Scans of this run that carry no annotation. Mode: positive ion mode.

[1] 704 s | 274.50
271.1449 3
270.2780 4
255.1219 6
241.0959 3
239.1201 4
237.1122 8
221.1144 3
207.1017 4
205.0885 7
196.1060 5
195.1020 31
191.1039 3
177.0896 4
150.0252 9
149.0236 100
147.0793 3
135.0805 6
121.0287 3

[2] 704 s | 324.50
316.1347 29
315.1330 94
302.2309 24
299.1358 14
297.1219 19
287.1372 16
284.1099 32
283.1077 100
269.1258 20
256.1158 18
255.1138 77
241.0975 86
240.0894 17
229.0982 15
227.1176 40
226.0748 26
213.1026 17
212.0956 14

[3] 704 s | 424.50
416.3094 17
415.3050 67
414.3001 100
340.2738 18
339.2701 64
322.2639 15
321.2593 49
238.1461 8
215.1804 12
201.1650 13
175.1495 13
161.1333 13
159.1182 8
158.0817 16
149.1334 9
147.1176 10
135.1177 8
76.0397 10

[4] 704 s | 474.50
472.2642 23
471.2710 35
470.2663 100
469.1864 9
464.2789 9
464.2194 14
462.2638 12
455.2962 25
454.2946 73
445.1192 7
432.3077 7
429.0887 6
416.3069 12
415.3055 40
414.2991 48
341.0189 8
340.2711 9
339.2651 10

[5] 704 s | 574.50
552.2463 7
551.2119 6
547.3027 7
473.2730 5
472.2660 15
471.2703 35
470.2661 100
455.2906 7
454.2909 27
450.3376 7
449.3372 17
432.3069 15
417.1651 5
415.3035 19
414.2973 45
339.2710 5
197.0796 12
158.9118 8

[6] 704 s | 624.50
614.3580 15
613.3482 41
612.1896 22
611.3422 15
611.1892 17
610.1786 36
609.3464 24
608.1880 31
607.1823 42
606.1885 100
605.3286 15
603.3007 11
414.2992 17
355.0669 21
315.1349 11
305.1811 20
180.1005 35
174.8849 37

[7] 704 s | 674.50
666.2520 26
665.2495 61
663.3086 25
653.3132 27
652.3220 36
651.3153 100
647.2393 26
630.2253 33
629.2275 96
587.2140 26
547.2194 34
529.2114 73
511.1963 46
479.1679 47
461.1566 73
333.1464 61
317.1141 26
315.0999 35

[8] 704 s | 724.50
722.2156 58
721.2170 100
719.2275 9
715.3009 6
709.3685 7
706.2463 10
705.2285 19
704.2070 7
702.1111 6
518.1304 6
517.1152 20
516.1125 11
515.1068 49
499.1377 6
385.1164 14
369.1422 8
311.0182 17
245.0696 7

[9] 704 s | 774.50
772.3923 19
770.4432 18
769.3610 17
763.2119 16
760.2214 25
759.2311 18
758.2200 20
757.2856 17
755.3937 32
751.2078 19
547.3094 29
470.2661 28
450.3363 19
449.3320 60
432.3113 27
415.3040 33
414.2990 100
315.1327 24

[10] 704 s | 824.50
822.2776 19
821.2553 21
807.4557 17
805.5566 19
803.3271 18
795.4014 22
472.2631 17
471.2665 18
470.2596 77
454.2879 24
450.3222 21
449.3301 24
433.3090 17
432.3113 31
415.3030 26
414.2947 100
343.2048 19
315.1307 37

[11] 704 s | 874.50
866.5190 12
857.4861 8
855.3731 9
854.2178 11
852.3047 7
845.4348 8
683.2714 9
608.1900 8
607.1998 9
606.1908 18
590.1969 10
470.2635 33
450.3173 19
433.3133 11
432.3118 38
415.3015 29
414.2969 100
315.1299 12

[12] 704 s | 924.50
916.7369 9
903.6292 11
902.6320 13
902.3306 9
901.6425 66
900.6431 100
899.6312 8
644.1420 8
606.1893 13
472.3051 13
451.3254 11
450.3205 10
433.3137 18
432.3154 21
416.3104 10
415.3041 56
414.2981 35
274.0969 7

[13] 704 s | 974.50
971.4921 4
965.5495 4
962.5902 5
957.3595 4
954.0837 4
902.6359 5
901.6409 20
900.6423 58
899.6373 100
882.6288 6
881.6285 11
451.3265 4
450.3226 13
433.3141 7
432.3123 19
415.3052 16
414.3022 43
274.0954 4

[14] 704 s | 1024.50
1021.5071 38
1019.5402 29
1018.5507 40
1017.5452 100
1016.4850 34
1015.5175 62
1009.5609 29
1003.6324 43
1001.5641 51
966.5980 34
937.5740 27
606.1987 27
590.2198 31
472.2950 35
471.2719 33
470.2645 94
414.2992 48
274.0898 27

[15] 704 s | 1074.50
1061.5460 21
1060.5469 37
1059.5519 58
1017.5477 17
1001.5728 9
981.5917 27
980.5927 55
979.5943 88
937.6008 10
901.6453 25
900.6361 69
899.6345 100
488.2793 9
471.2728 16
470.2687 44
450.3224 11
432.3080 19
414.2999 33

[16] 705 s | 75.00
72.0764 8
69.0453 10
65.0371 4
61.0571 1
61.0367 2
61.0295 8
60.0773 7
60.0487 8
59.0495 100
58.0677 5
56.0489 2
53.0408 1
53.0024 15
51.0215 2

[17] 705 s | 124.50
122.0948 8
121.0287 26
118.0833 100
109.0819 8
107.0676 11
93.0604 12
91.0526 12
89.0603 8
79.0527 8
77.0378 15
73.0628 19
72.0795 10
70.0655 9
65.0391 18
59.0720 23
59.0477 29
58.0639 44
57.0691 9

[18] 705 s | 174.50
171.0207 15
165.0908 78
151.0739 100
149.0234 38
142.9939 66
135.0816 18
135.0445 15
133.0650 13
130.0663 13
121.0648 13
114.9598 32
105.0685 19
103.0533 16
96.9506 15
91.0527 15
90.0502 15
79.0544 17
77.0377 20

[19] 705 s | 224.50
212.0994 4
211.0969 14
205.1579 8
194.0888 11
193.0861 45
166.0949 10
165.0913 68
152.0797 16
151.0760 100
150.0670 5
149.0259 5
135.0814 6
121.0646 11
105.0700 8
103.0557 5
91.0546 8
79.0536 5
77.0386 7

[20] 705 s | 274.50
270.2754 3
257.0784 2
255.1240 3
254.1198 3
240.1342 3
237.1136 8
205.0881 8
196.1054 3
195.1020 22
193.0854 3
189.1036 2
177.0928 3
173.0970 3
150.0277 10
149.0235 100
135.0801 6
121.0283 4
57.0698 3

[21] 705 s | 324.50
316.1389 28
315.1359 94
302.2329 23
299.1415 15
297.1260 19
287.1389 26
284.1129 28
283.1092 100
269.1309 16
256.1155 17
255.1145 76
241.0985 79
240.0896 19
229.0969 18
227.1181 32
226.0763 16
213.1025 21
212.0965 15

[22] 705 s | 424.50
416.3098 16
415.3052 65
414.2998 100
340.2723 17
339.2704 58
322.2635 15
321.2600 41
227.1795 8
215.1799 13
201.1658 12
175.1484 11
161.1334 11
159.1173 7
158.0823 14
149.1333 9
147.1176 10
135.1176 7
76.0398 8

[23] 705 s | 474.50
472.2661 17
471.2675 36
470.2647 100
469.1875 12
462.2669 10
455.2969 28
454.2919 78
445.1151 15
433.3114 10
432.3053 11
429.0867 11
416.3063 29
415.3048 98
414.3002 36
341.0167 19
340.2734 9
339.2673 11
321.2596 11

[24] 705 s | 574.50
572.2633 8
568.2416 9
561.2599 9
557.2571 9
555.2544 10
554.2480 15
551.2097 10
472.2641 12
471.2694 37
470.2637 100
454.2893 30
449.3368 10
432.3128 10
417.1701 10
415.2989 18
414.2983 36
197.0797 13
158.9106 15

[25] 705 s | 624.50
614.3652 14
613.3502 45
613.1838 13
612.1878 33
611.3292 18
611.1866 33
610.1765 56
608.3281 13
608.1843 36
607.1854 58
606.1863 100
605.3458 20
414.2953 34
355.2632 13
355.0670 37
305.1825 23
180.0996 55
174.8854 45

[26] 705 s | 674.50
666.2603 32
665.2421 55
663.2996 33
652.3099 44
651.3163 100
647.2347 51
630.2272 42
629.2242 99
587.2064 40
547.2182 54
530.2109 30
529.2116 99
511.2012 45
479.1682 49
461.1579 80
443.1500 31
333.1460 79
315.1017 36

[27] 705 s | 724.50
722.2181 43
721.2148 100
719.2344 8
717.3424 6
714.3110 6
711.3594 6
707.2541 6
706.2408 9
705.2351 16
703.1983 6
518.1235 7
517.1187 22
516.1101 10
515.1081 39
499.1311 9
369.1510 6
311.0186 13
245.0686 8

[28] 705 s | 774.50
769.3350 33
767.2497 36
766.4475 48
764.0998 42
762.4069 29
761.2164 27
760.2404 42
758.2225 41
757.4103 28
756.3842 46
755.3834 100
754.3552 26
753.3828 30
470.2719 27
449.3362 26
415.3032 30
414.2994 88
315.1399 26

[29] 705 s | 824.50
822.4900 27
821.2632 43
815.3797 19
814.9348 19
812.3632 27
807.3847 23
800.4494 22
606.1862 22
568.2457 20
472.2666 21
471.2691 20
470.2704 76
454.2954 23
432.3142 20
415.3017 24
414.3031 100
343.2108 27
315.1336 21

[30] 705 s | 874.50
869.1521 5
867.3524 7
866.4861 6
855.3795 5
853.9849 6
852.3199 7
851.3861 4
644.1398 4
606.1911 12
471.2712 5
470.2662 15
451.3164 5
450.3176 34
433.3125 12
432.3077 46
415.3026 31
414.2992 100
274.0921 7

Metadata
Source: Homo sapiens
Mass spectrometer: TripleTOF 5600+
Material: serum
Clinical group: NASH with hepatocellular carcinoma
Method: SWATH positive mode
Study: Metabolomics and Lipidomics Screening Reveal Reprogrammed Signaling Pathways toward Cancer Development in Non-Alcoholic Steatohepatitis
